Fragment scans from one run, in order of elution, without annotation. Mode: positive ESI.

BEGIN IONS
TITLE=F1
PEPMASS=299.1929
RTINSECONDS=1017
84.9982 3
115.0800 4
120.8493 4
144.1639 4
153.1219 3
167.1424 3
196.1994 3
208.8735 4
219.2073 5
220.2195 3
237.2322 4
239.1613 6
272.3063 3
299.1952 100
END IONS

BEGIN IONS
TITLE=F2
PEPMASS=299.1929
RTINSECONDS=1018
93.0814 5
143.1120 4
153.1219 6
162.8372 4
219.2218 4
220.2170 10
238.2240 5
240.2368 4
246.1714 5
255.2451 4
256.7567 4
272.2929 6
278.9713 4
299.1954 100
END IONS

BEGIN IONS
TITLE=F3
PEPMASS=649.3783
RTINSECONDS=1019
291.0944 4
315.1524 4
419.7724 4
497.7945 4
504.7007 4
511.8218 4
583.8362 4
586.8411 4
590.3661 4
592.8442 5
636.9055 4
638.8936 4
647.4283 8
649.3829 100
END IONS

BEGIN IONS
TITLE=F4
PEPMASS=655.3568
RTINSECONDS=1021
132.1021 11
173.1258 11
219.1386 26
238.2115 12
256.2262 16
314.2151 13
333.1617 12
495.1583 12
581.2910 12
631.3580 11
639.2895 11
645.3655 16
651.5641 12
655.3598 100
END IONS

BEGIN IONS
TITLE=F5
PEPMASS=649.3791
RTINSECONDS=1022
284.2254 2
432.7245 2
514.3107 2
570.3392 2
592.8495 4
593.3420 3
623.7936 2
638.8887 3
640.9054 2
643.9423 2
646.3725 3
647.3796 3
647.4343 3
649.3824 100
END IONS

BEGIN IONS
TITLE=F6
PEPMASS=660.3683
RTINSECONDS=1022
256.2220 9
435.2563 17
484.2370 10
630.3634 27
645.3734 15
645.8619 14
656.3828 12
656.8647 15
657.2533 10
657.3565 23
657.5135 10
657.8648 13
658.3785 11
660.3729 100
END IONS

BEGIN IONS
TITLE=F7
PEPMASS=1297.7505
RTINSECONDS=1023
1249.7095 2
1250.7300 3
1267.7585 7
1268.7343 6
1269.7383 4
1275.7755 4
1277.7731 5
1280.7145 3
1281.7820 3
1292.7374 3
1293.7382 6
1293.7839 3
1294.7284 3
1297.7599 100
END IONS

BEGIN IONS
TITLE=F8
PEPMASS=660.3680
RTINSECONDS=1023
369.3107 15
621.3611 17
621.8532 16
630.3505 28
630.8626 21
631.3677 27
636.3664 16
645.3674 24
645.8675 22
646.3607 18
656.8633 16
657.3581 39
658.3577 21
660.3702 100
END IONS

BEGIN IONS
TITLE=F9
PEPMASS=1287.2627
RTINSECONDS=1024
1054.5480 5
1169.6074 6
1170.6763 7
1253.7777 6
1267.7301 7
1268.7501 5
1275.7810 100
1276.7847 53
1277.7765 38
1278.3751 5
1278.7881 10
1282.7646 5
1283.2587 5
1283.7537 6
END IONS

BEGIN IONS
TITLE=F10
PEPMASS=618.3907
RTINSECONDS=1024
167.0365 73
217.1223 78
266.8322 63
285.1378 100
372.2633 58
388.9631 84
409.2682 71
417.2145 58
431.2051 64
432.2224 60
500.9284 62
510.8305 64
517.9221 60
615.4999 75
END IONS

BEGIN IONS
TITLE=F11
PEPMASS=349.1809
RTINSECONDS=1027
117.0503 6
121.1030 7
153.0970 8
199.8288 8
217.1898 6
258.8526 7
264.0727 6
281.9272 5
291.1516 5
306.1679 6
347.1754 6
347.2209 6
347.2591 6
349.1811 100
END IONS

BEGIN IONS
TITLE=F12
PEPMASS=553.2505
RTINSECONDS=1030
92.0664 6
132.9900 7
287.1954 25
288.1992 10
288.2826 6
299.1966 30
300.1919 13
311.1706 7
419.1897 9
449.1622 9
482.2852 8
518.3171 7
551.4025 8
553.2535 100
END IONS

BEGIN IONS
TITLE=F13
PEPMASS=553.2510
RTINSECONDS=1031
119.0886 2
129.9820 2
177.1085 2
275.1646 2
287.1987 21
299.1917 5
300.1961 2
419.1803 3
433.1921 2
455.3228 3
483.8426 3
535.4812 4
551.3936 9
553.2559 100
END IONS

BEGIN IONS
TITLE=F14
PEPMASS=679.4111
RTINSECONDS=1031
173.0214 3
217.1022 8
219.1982 3
267.1352 3
357.3778 3
428.2601 3
560.0755 3
593.5669 3
611.7918 3
640.0335 3
640.7538 3
645.2203 3
677.4096 3
679.4179 100
END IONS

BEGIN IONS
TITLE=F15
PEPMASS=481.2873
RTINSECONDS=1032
243.2271 9
246.2994 6
321.3279 7
332.6636 6
355.2220 34
356.2246 12
373.7286 7
421.3640 8
441.3006 22
461.4292 15
462.4310 10
463.4418 10
479.4408 41
481.2914 100
END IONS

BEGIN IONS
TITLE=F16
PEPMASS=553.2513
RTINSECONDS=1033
200.9670 2
230.2544 2
248.9548 2
251.1895 2
287.1927 5
390.2596 2
419.1848 7
420.1776 2
469.3468 2
549.3448 2
551.3266 2
551.4026 8
551.5157 2
553.2559 100
END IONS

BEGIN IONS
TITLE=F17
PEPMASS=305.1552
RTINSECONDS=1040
79.8987 4
149.0244 5
154.1433 4
231.1104 2
242.1625 2
247.1654 3
253.8944 3
256.9608 3
265.8583 2
271.2531 2
288.1847 3
295.0229 3
303.2266 13
305.1571 100
END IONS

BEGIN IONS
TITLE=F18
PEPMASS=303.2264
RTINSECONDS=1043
100.1067 8
101.9934 10
113.0583 9
117.9004 13
131.8379 10
200.0315 14
209.0401 9
215.1386 12
215.1620 8
233.1236 9
265.0473 10
268.0922 8
285.2254 10
303.2293 100
END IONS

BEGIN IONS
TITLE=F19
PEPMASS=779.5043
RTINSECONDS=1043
259.1987 8
315.0178 9
325.2103 12
343.1967 9
400.1078 8
465.2641 10
627.4317 8
628.4110 9
640.4559 8
647.6335 8
709.5548 9
776.6639 8
777.3932 9
779.5081 100
END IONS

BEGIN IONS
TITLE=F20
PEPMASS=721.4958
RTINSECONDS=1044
187.8947 6
398.2192 6
517.0265 7
517.1034 6
529.1531 7
563.4435 6
651.4221 8
661.8990 7
681.6251 6
718.4291 11
719.2853 7
719.4624 9
719.5416 6
721.5030 100
END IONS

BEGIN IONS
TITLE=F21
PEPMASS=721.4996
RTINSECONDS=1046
120.9631 9
131.9706 8
226.9518 8
325.2132 8
372.3525 8
441.3204 8
577.5341 8
650.4357 17
651.4425 14
718.4556 9
719.4218 13
719.4689 14
719.9799 10
721.5030 100
END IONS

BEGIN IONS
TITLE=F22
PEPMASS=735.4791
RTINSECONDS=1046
123.1156 9
172.1272 8
226.9554 9
309.1184 8
325.2174 8
355.8932 10
404.3035 8
426.1621 11
469.3565 11
471.9861 8
653.0857 9
695.7016 8
733.3878 9
735.4843 100
END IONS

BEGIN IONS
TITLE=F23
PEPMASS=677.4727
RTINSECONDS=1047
142.0259 7
218.1152 9
313.3918 9
362.9076 8
364.2890 8
366.9759 9
377.8648 7
577.4146 8
612.4617 8
655.5600 8
657.6446 8
658.6339 9
675.4189 10
677.4781 100
END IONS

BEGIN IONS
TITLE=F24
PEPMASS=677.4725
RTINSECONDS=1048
54.0459 6
174.0884 6
217.1078 5
226.9535 5
263.0938 5
306.8965 5
337.1325 9
354.3025 5
362.9383 5
419.1849 5
513.2000 4
675.4265 10
675.5430 5
677.4786 100
END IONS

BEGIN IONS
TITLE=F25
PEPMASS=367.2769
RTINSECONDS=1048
122.8705 7
125.9362 8
184.8920 8
187.1615 8
244.2668 7
275.1577 7
299.0222 7
309.2825 8
357.2909 8
365.1229 5
365.2357 8
367.2816 100
END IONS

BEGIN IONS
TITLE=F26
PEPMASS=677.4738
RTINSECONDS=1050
80.9535 11
203.0747 10
226.9474 11
247.1275 10
258.9135 11
265.9582 17
325.2593 12
329.1729 10
337.1412 9
538.4506 9
631.1761 11
659.4581 9
675.4280 28
677.4797 100
END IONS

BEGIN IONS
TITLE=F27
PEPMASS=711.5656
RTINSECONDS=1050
117.0030 6
171.2090 6
202.9811 8
226.9474 6
285.2556 5
314.8976 5
355.8325 5
367.2799 100
368.2881 25
369.2909 16
370.2961 6
371.1623 8
372.1714 6
460.2802 6
END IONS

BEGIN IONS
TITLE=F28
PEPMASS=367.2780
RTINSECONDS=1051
112.0784 5
164.1552 4
183.9566 4
212.9835 4
238.2752 5
247.7410 5
260.2153 4
272.9729 4
280.1920 4
310.2210 4
321.2192 4
327.0096 4
351.2816 4
367.2794 100
END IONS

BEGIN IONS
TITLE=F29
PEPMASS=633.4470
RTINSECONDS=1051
158.9616 5
173.1284 6
216.9288 5
226.9551 6
289.1716 6
362.9227 8
430.9134 8
495.4155 7
630.3430 5
630.4640 7
631.1409 9
631.2259 7
631.4838 7
633.4520 100
END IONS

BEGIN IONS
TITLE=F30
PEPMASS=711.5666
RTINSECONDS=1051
108.9919 8
226.9653 8
261.1311 8
268.0007 7
316.1773 7
325.2412 7
329.3353 8
338.1086 7
367.2809 100
368.2887 16
371.1623 12
443.2491 7
503.3056 7
575.5178 8
END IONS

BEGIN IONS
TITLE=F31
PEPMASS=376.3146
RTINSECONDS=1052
147.0769 5
173.0786 5
178.9378 5
242.0969 7
243.0548 7
283.2587 5
287.7348 6
309.6883 6
349.3257 8
357.1701 5
373.4277 8
374.1627 8
374.3167 8
376.3185 100
END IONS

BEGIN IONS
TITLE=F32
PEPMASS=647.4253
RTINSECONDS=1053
226.9524 53
270.2327 51
298.2307 56
299.2456 100
378.8937 52
396.2130 82
397.2393 50
457.1721 51
548.4163 52
549.3909 49
553.3026 65
561.3562 57
638.2760 51
644.3799 50
END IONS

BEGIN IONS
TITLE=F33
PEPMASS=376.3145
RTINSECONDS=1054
124.8951 4
226.9502 7
244.8018 5
259.2337 4
261.9551 4
291.8141 4
295.0941 4
311.6669 4
315.1463 4
315.1718 5
320.9124 4
338.8116 4
342.9751 4
376.3154 100
END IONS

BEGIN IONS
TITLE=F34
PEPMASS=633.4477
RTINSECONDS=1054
155.1255 8
213.0997 7
226.9559 14
257.3241 9
294.9471 8
298.2342 8
350.2527 8
362.9212 18
430.9117 11
459.2465 14
473.2760 10
477.7927 8
630.4594 9
633.4527 100
END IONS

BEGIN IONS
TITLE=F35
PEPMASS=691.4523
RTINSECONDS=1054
226.9532 13
237.1152 10
242.9307 11
331.3211 9
351.1570 9
377.1180 8
533.4186 9
557.8439 8
647.2276 10
647.2833 9
650.4481 10
669.8895 10
689.8641 9
691.4598 100
END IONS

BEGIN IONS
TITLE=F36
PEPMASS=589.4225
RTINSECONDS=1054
173.0734 8
293.1246 5
320.8696 5
321.0158 5
376.3218 4
385.2741 6
388.9434 5
437.3769 4
521.2884 5
556.5566 4
586.3625 5
587.3461 4
587.3983 6
589.4296 100
END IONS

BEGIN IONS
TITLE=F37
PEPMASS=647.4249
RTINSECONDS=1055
106.9815 8
109.9540 10
132.9897 8
219.7520 8
270.2482 9
291.1209 9
335.1470 8
364.1081 9
438.2458 10
439.2203 9
444.8763 11
463.3209 7
631.4108 10
647.4304 100
END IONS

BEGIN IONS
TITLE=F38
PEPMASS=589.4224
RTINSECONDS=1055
134.9966 4
158.9601 7
173.0782 15
346.2416 3
464.5388 4
499.4396 3
532.1144 3
539.0651 4
545.3550 5
572.6124 4
586.3437 4
587.3472 3
587.4832 4
589.4264 100
END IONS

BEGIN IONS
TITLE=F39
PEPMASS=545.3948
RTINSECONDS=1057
135.0012 6
168.1472 6
184.8892 8
226.9444 10
320.3104 7
360.8888 6
376.3105 7
379.1420 6
483.8025 9
517.5103 6
536.4296 6
543.3434 16
543.3792 7
545.3992 100
END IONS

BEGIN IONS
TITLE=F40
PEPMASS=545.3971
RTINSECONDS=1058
170.0518 5
173.0705 5
203.1765 4
222.1780 6
243.9305 5
333.1675 6
353.3696 5
357.8962 4
376.3100 7
439.2018 5
447.1122 5
499.3746 5
513.8666 5
545.3997 100
END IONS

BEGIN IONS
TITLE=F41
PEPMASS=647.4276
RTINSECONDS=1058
226.9520 25
296.8951 12
381.1828 16
396.2232 21
420.1995 14
430.9184 11
438.2271 14
485.1380 11
503.7697 13
511.3701 14
643.4335 13
645.0012 12
645.4208 12
647.4292 100
END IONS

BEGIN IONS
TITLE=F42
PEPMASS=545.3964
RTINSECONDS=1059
173.0787 4
174.0777 4
192.7986 4
230.0370 5
245.1601 4
254.1444 4
308.8867 4
372.6704 5
472.0023 4
480.4458 4
489.0346 4
494.4058 4
543.7421 4
545.4006 100
END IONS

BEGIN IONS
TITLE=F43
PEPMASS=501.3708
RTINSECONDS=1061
166.0709 5
190.8362 4
226.9488 7
227.9531 4
387.2462 5
389.8551 4
395.2220 5
423.0734 4
441.2971 4
493.9375 6
498.4064 4
498.9398 4
499.3800 13
501.3743 100
END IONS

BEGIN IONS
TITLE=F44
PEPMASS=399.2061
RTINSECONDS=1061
149.1384 7
156.0990 7
240.8107 8
242.0942 6
289.8661 9
301.1427 14
304.2557 6
306.9662 10
366.3619 7
374.2287 6
396.2277 9
397.2426 7
397.3291 13
399.2084 100
END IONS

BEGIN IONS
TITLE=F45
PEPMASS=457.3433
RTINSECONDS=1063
233.1816 6
330.0226 7
362.7635 6
372.1590 5
374.1482 5
386.9332 5
393.2148 5
399.2209 5
399.7102 5
439.2781 6
455.3319 6
455.4253 5
455.7912 5
457.3467 100
END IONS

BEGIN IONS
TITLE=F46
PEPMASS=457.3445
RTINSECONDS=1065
271.1647 3
282.2889 3
301.1500 3
312.2267 3
327.6982 4
361.2526 3
377.9268 3
385.3650 4
389.2782 3
423.2856 3
424.7705 3
455.2753 13
455.3333 4
457.3508 100
END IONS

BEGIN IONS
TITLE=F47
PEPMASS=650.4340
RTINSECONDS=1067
110.0565 10
186.1419 9
257.0884 9
282.2425 17
283.2426 9
310.2408 28
396.2181 14
397.2094 12
535.5180 11
588.6262 10
647.4286 34
647.4984 20
648.4579 14
650.4405 100
END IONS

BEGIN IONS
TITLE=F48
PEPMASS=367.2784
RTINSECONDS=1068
88.1052 7
191.0646 7
193.0810 7
195.1052 5
210.9873 7
231.0529 7
303.0768 6
323.2277 6
332.1483 5
336.7236 8
365.1133 7
365.1457 15
365.2697 7
367.2813 100
END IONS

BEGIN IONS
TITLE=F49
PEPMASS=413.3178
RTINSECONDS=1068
172.1220 7
207.0136 6
227.1876 6
266.0627 6
274.9533 8
278.2138 8
307.3362 6
349.1852 10
371.0439 6
371.1681 13
371.8149 6
395.1472 6
411.3081 6
413.3239 100
END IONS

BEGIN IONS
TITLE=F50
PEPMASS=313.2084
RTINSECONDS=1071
80.8965 5
97.0618 5
124.1183 5
160.1010 4
161.0265 5
175.9901 6
200.1756 4
233.2282 4
234.2469 6
243.0961 4
270.2873 4
311.2268 4
311.2563 11
313.2108 100
END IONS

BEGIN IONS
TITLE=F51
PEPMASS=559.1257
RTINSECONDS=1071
140.0712 3
210.9558 4
268.9900 3
274.8548 3
316.3483 3
372.1037 6
381.2155 3
457.3612 3
463.1512 3
472.1338 3
505.8020 3
557.3317 4
557.4026 6
559.1332 100
END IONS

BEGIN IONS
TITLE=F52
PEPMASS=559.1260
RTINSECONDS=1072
160.0806 1
225.0627 1
305.1788 1
372.0867 2
373.1009 2
453.1606 1
463.3692 2
498.1805 1
517.6924 1
541.6617 1
551.9005 2
556.5064 1
557.3884 1
559.1313 100
END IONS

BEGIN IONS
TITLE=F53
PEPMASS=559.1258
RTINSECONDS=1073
173.0764 2
313.2121 2
362.8431 3
378.0157 2
475.4040 2
491.2169 2
511.8534 2
523.5005 2
525.2598 2
555.8679 2
556.3654 2
557.0275 3
557.3596 3
559.1323 100
END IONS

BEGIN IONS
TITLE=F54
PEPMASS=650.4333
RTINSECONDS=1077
115.0864 40
155.1879 21
226.9525 25
340.3492 25
377.8881 23
396.2138 33
420.2078 23
446.8990 22
599.3759 21
620.8194 23
631.5924 23
647.4282 60
647.4588 100
648.4340 53
END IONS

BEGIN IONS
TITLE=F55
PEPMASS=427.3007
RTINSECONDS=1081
99.0422 7
158.9594 6
173.0738 7
213.1641 7
260.1934 7
293.2820 7
311.3040 6
339.0212 6
354.8014 8
374.6566 6
399.8297 6
408.3476 6
425.3594 8
427.3047 100
END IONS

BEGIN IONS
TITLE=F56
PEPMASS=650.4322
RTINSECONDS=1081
142.0733 8
147.1159 8
158.0473 8
203.9467 9
241.0828 8
371.2204 8
379.2008 8
440.2214 8
559.4352 8
647.3710 8
647.4377 35
648.4391 10
648.4586 13
650.4407 100
END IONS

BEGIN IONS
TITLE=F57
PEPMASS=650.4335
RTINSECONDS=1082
171.1207 9
279.2438 10
311.2881 9
356.2573 9
396.2106 15
397.2149 12
422.2225 14
438.2257 20
442.3117 9
647.4390 37
648.4356 19
648.4828 16
648.7893 9
650.4363 100
END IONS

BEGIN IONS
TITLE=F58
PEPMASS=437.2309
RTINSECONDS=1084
188.7797 16
232.0401 13
266.0172 14
311.1703 14
315.3042 14
334.0880 13
353.3031 14
367.1244 15
367.2682 16
371.1732 17
380.2322 15
425.1885 13
434.2365 13
437.2361 100
END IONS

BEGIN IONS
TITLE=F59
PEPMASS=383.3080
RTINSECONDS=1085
210.8514 5
255.2503 4
257.2416 4
266.3062 4
325.1700 5
327.7088 5
327.7628 5
342.0218 4
359.7332 5
370.4574 4
380.3643 4
380.7525 4
381.6502 6
383.3081 100
END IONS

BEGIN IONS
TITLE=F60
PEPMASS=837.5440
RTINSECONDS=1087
226.9477 94
235.0942 75
265.9614 100
341.3082 70
374.2483 70
441.2969 80
524.9952 65
554.2032 72
570.2723 72
643.3563 62
645.7413 62
653.3298 72
725.9307 62
834.7863 66
END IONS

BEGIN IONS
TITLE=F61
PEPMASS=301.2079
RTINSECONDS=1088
113.0585 60
114.1510 55
132.9511 38
153.9827 42
184.8923 34
218.8978 35
239.2322 48
239.7497 52
252.1184 46
258.2529 100
263.0619 36
283.1847 47
295.2008 35
299.1535 39
END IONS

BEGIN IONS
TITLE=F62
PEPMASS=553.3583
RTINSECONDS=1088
217.1023 5
221.1830 5
242.9624 5
301.2102 54
302.2078 5
423.3017 9
439.3033 5
469.9299 5
479.2827 6
496.2721 5
524.3617 5
550.6232 14
551.4678 6
553.3635 100
END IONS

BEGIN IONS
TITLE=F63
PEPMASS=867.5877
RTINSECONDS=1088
221.1695 10
250.1806 21
265.2000 11
408.3103 29
437.2740 9
442.2966 14
449.3151 10
481.3702 9
482.3663 17
499.3734 12
851.6783 9
865.5025 10
865.6203 10
867.5958 100
END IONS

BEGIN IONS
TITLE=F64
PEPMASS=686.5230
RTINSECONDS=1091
193.0836 17
220.1650 32
221.1728 35
222.1788 15
248.1631 18
250.1765 46
266.1708 33
294.1646 16
295.1661 18
300.2038 22
301.2104 100
302.2145 17
362.3012 47
408.3076 50
END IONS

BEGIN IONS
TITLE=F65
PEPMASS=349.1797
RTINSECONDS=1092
95.1143 5
124.1511 3
149.0217 4
196.9748 4
219.8525 4
249.1528 4
274.1943 3
275.9803 3
289.0397 3
301.2128 10
311.1122 4
333.1679 4
347.2157 3
349.1825 100
END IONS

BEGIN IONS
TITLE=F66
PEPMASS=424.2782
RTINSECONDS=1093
118.8618 36
121.0307 41
142.0992 42
193.1167 32
203.1711 47
207.1537 50
237.1446 37
269.1358 34
365.9084 34
407.2013 32
414.7749 39
420.4896 43
421.2198 36
422.2301 100
END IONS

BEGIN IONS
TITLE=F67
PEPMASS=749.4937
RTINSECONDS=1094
176.9918 9
195.0106 8
217.1081 10
301.2187 13
362.3009 12
441.3048 12
491.1195 8
531.1832 9
551.3389 8
572.1812 8
601.3990 9
657.7475 8
747.6251 8
749.5048 100
END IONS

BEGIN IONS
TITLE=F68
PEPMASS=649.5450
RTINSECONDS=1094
115.0849 27
119.9429 18
139.0669 18
213.1843 19
217.1050 21
331.1695 25
377.3269 23
396.2082 26
438.2234 46
518.3895 18
645.5309 21
646.5243 31
647.4611 64
649.5500 100
END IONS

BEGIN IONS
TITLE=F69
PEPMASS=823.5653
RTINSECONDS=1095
123.0671 9
137.0861 10
157.1154 9
199.1349 11
226.9536 10
236.1647 15
258.9749 9
265.9688 15
306.9109 9
361.3661 9
441.2984 19
598.8937 12
677.0036 10
823.5710 100
END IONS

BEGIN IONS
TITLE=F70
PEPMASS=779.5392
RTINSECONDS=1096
158.9719 4
216.9174 4
226.9487 4
273.1905 3
310.0007 3
357.1633 3
363.2715 5
565.4244 3
596.5235 3
610.3796 3
691.9737 3
767.4896 3
776.5504 3
779.5481 100
END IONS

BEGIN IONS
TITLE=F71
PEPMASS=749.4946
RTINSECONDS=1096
193.0810 8
200.1133 9
200.9589 10
304.9715 8
321.1662 8
381.1604 8
403.2115 9
437.1946 10
489.8237 9
617.4563 8
667.4666 10
710.5790 10
745.8369 9
749.4963 100
END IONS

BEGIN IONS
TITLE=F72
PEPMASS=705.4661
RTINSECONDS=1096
157.1203 8
158.9644 13
190.9436 13
217.1029 16
293.1115 9
371.2432 8
563.5097 9
633.3740 9
641.1417 8
672.4070 9
681.4745 9
685.6849 8
703.6615 9
705.4749 100
END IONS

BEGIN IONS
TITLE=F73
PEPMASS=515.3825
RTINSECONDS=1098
89.0061 52
123.1156 57
278.1772 37
351.1703 38
360.1600 38
385.8964 42
400.2037 41
418.2649 40
453.3129 43
474.2415 50
488.4284 44
495.3810 43
513.3581 100
513.3964 73
END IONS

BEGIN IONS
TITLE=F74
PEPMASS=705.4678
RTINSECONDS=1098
109.1002 7
172.0593 8
226.9517 8
228.0945 10
241.0889 7
242.8413 7
281.2664 7
291.6855 8
459.8197 7
603.4954 7
703.4399 9
703.5297 8
703.5766 7
705.4777 100
END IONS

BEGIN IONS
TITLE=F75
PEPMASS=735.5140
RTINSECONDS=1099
149.0415 2
247.8294 2
327.2221 2
481.2284 2
496.6891 2
499.1806 2
657.4982 2
687.3225 2
694.9147 2
727.4764 2
727.9650 2
733.3599 2
733.4238 3
735.5225 100
END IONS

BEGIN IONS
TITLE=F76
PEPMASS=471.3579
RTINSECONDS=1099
84.0905 74
117.9633 56
200.9563 46
250.0625 54
283.1021 55
299.2794 46
362.1763 51
369.2788 45
407.2827 51
425.3246 48
441.3164 49
455.3114 47
468.1975 55
469.3239 100
END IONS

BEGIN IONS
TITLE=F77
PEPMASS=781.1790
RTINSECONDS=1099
173.0791 8
176.0929 8
201.1284 10
214.8472 9
239.0815 9
282.0549 8
339.0874 8
359.1223 9
361.2603 8
368.1514 8
515.3719 10
638.4791 9
779.5423 47
781.1891 100
END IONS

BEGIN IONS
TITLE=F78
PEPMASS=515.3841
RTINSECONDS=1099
148.9564 7
158.2026 6
173.0922 6
181.0666 6
227.1278 6
446.2498 6
459.2867 6
459.9140 6
477.4087 6
481.3260 6
504.4015 6
512.6735 6
513.3198 6
515.3879 100
END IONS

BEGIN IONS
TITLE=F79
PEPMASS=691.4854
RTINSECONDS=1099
113.0691 5
115.0865 8
217.1026 5
274.0764 5
314.2770 4
327.2985 5
357.1260 4
551.4844 6
650.4495 6
667.4159 5
688.5702 5
689.4415 5
689.5103 10
691.4932 100
END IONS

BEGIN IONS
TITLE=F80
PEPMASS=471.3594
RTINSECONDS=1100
215.0569 4
215.8135 3
259.1347 4
262.3260 4
281.3229 3
309.2055 4
427.2758 4
428.2844 4
440.8768 4
451.2554 4
469.1533 4
469.2734 7
469.3202 7
471.3632 100
END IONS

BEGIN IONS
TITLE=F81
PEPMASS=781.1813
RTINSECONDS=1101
181.0181 7
184.0741 10
209.9101 7
217.1102 6
226.9445 6
227.0254 6
441.2979 10
450.1863 7
474.9999 7
601.5259 6
643.5171 6
777.5841 7
779.5430 17
781.1834 100
END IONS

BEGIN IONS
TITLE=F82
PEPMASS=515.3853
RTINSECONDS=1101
109.0772 7
170.8161 6
215.0335 6
226.9235 6
267.1187 7
383.3393 7
402.2446 6
427.2100 9
430.4455 6
435.9758 6
512.9656 6
513.3729 8
513.4080 6
515.3899 100
END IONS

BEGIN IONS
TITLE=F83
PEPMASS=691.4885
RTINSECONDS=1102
115.0874 1
239.1118 1
262.8484 1
442.2987 1
450.3213 1
465.3452 1
551.5231 2
651.4387 2
672.5988 1
687.4776 2
687.5558 1
688.4756 2
689.5417 2
691.4932 100
END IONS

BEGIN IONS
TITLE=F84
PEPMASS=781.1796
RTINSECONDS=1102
184.0728 39
217.1037 30
228.0311 31
275.1115 28
295.1798 29
339.2553 32
351.1140 33
359.0258 47
441.2924 45
637.4171 32
641.1713 31
777.5488 48
779.3674 29
779.5096 100
END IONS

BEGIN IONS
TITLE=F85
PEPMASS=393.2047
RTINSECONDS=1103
154.0665 11
166.0606 8
172.1179 8
279.8026 7
296.8646 8
297.1150 7
327.2258 27
333.2225 7
364.2404 7
371.7070 8
390.3003 8
391.2198 7
391.2846 9
393.2092 100
END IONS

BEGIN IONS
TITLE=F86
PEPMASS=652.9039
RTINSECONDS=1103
215.1447 8
217.1035 12
235.2027 8
284.2553 10
284.3223 8
312.2479 29
367.3052 11
378.3047 10
496.7887 9
649.4765 18
649.5522 23
650.4382 100
650.5510 25
652.9095 32
END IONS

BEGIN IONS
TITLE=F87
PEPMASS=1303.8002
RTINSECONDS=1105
374.1716 9
441.3040 8
481.4075 11
580.3648 10
615.1347 9
637.4184 8
717.4405 10
738.4636 8
841.6191 9
1068.9296 8
1122.9420 9
1277.6821 8
1301.6194 10
1303.8004 100
END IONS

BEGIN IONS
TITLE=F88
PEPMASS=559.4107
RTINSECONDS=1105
167.1245 6
173.0687 7
313.9878 9
336.7203 7
388.2776 7
405.1566 6
425.3164 7
453.7627 7
541.4812 7
556.3470 8
556.4174 7
557.4381 29
557.4981 11
559.4112 100
END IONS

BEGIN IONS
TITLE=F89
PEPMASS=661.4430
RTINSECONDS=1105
128.1394 11
134.9969 10
144.0804 11
215.1740 9
255.0630 9
385.2245 9
487.3913 8
492.2103 11
625.0670 9
658.4113 8
658.6063 8
659.4852 11
659.5874 9
661.4497 100
END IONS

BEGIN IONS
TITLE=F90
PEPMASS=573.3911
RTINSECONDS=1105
129.9890 20
173.0730 10
188.0724 8
223.0697 10
263.2522 11
265.1742 12
318.1349 8
423.8892 10
441.3020 8
507.1365 8
519.3786 8
520.5904 8
571.4048 13
573.3964 100
END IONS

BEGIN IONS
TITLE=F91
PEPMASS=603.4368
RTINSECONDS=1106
157.1252 2
173.0768 3
183.0940 2
265.0474 2
334.2434 2
352.2454 3
513.6105 2
563.0418 2
588.4639 3
589.4567 3
600.5014 2
601.3881 2
601.4540 2
603.4416 100
END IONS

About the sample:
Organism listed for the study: Microbial and fungal isolates from lichen
Mass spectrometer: maXis
Study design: Microbial isolates (bacteria, fungi, cyanobacteria) were cultured from a Peltigera hymenina lichen on different agar media and extracted for LC-MS/MS. The data were co-networked with lichen scrape spectra to assign molecules to producer microbes.
Run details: material: agar culture extract
Title: Lichen isolates
Accession: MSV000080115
